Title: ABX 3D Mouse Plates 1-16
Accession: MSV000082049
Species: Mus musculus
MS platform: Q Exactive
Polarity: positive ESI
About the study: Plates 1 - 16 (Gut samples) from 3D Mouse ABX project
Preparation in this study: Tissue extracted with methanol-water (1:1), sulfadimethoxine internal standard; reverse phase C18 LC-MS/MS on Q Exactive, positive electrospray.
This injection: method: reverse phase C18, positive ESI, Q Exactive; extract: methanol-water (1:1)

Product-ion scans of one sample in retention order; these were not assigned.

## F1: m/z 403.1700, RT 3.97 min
large (above 10% of base peak): 403.1728 331.2092. small (below 10%): 86.0965 84.0807 85.8940.

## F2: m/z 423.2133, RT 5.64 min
large (above 10% of base peak): 281.1369 367.1819 331.1573 305.3801 157.9677 107.0855 74.9176.

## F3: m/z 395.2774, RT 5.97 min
large (above 10% of base peak): 395.2775. small (below 10%): 285.0788 179.1420.

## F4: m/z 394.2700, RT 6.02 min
large (above 10% of base peak): 393.2603 394.2647. small (below 10%): 394.3469.

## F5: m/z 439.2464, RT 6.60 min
large (above 10% of base peak): 439.2465 266.2834. small (below 10%): 284.2946 112.9999 267.2851 276.0871 179.9293 95.0860 57.9739 62.9280.

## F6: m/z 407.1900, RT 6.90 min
large (above 10% of base peak): 333.1517 331.1360 334.1545. small (below 10%): 329.1206 407.1928 281.1007 255.0666 332.1492 278.0962 283.1171 241.0511 90.9477 227.0526 237.0580.

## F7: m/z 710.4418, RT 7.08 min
large (above 10% of base peak): 308.1436 311.2582 309.1505 327.1621 382.1810 306.1276 256.0764 326.1538 238.0653 252.0815. small (below 10%): 307.1339 270.0918 55.9350 151.9769.

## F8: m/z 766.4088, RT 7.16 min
large (above 10% of base peak): 299.1962 317.1793 88.9977 402.1455 311.1884 391.2153. small (below 10%): 335.1902 318.1822 86.0966 129.1022 300.1996 721.7183 605.7916 367.2166.

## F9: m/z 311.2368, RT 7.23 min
large (above 10% of base peak): 69.0703 311.2349 83.0858 81.0702 95.0857 97.1013 121.1014 293.2268 67.0547 57.0341 55.0548 135.1170 57.0704 93.0700.

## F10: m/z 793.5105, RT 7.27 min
large (above 10% of base peak): 337.2048 319.1945 393.2332 337.1632 295.1519. small (below 10%): 338.2090 320.1988 439.2365 96.0182 169.0481 281.1357 269.1352 72.0813 394.2375.

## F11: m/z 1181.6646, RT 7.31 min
large (above 10% of base peak): 331.1725 435.0959 335.1680 437.1084. small (below 10%): 535.1420 436.0990 337.2741 725.3472 329.1580 333.1528 730.8459 681.3214 400.8512 194.9161.

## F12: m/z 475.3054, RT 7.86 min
large (above 10% of base peak): 475.3016 337.2747 139.0365. small (below 10%): 434.0976 152.1660 168.8840 95.0852 81.0706 88.9295 109.1013 161.8597 89.1153 200.0243 67.0470.

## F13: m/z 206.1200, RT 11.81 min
large (above 10% of base peak): 115.9642 133.9748 113.9639 184.0018. small (below 10%): 131.9744 165.9912 156.9909 116.9720 165.1136 58.0657 124.0870 72.9375 138.9803 142.9752.
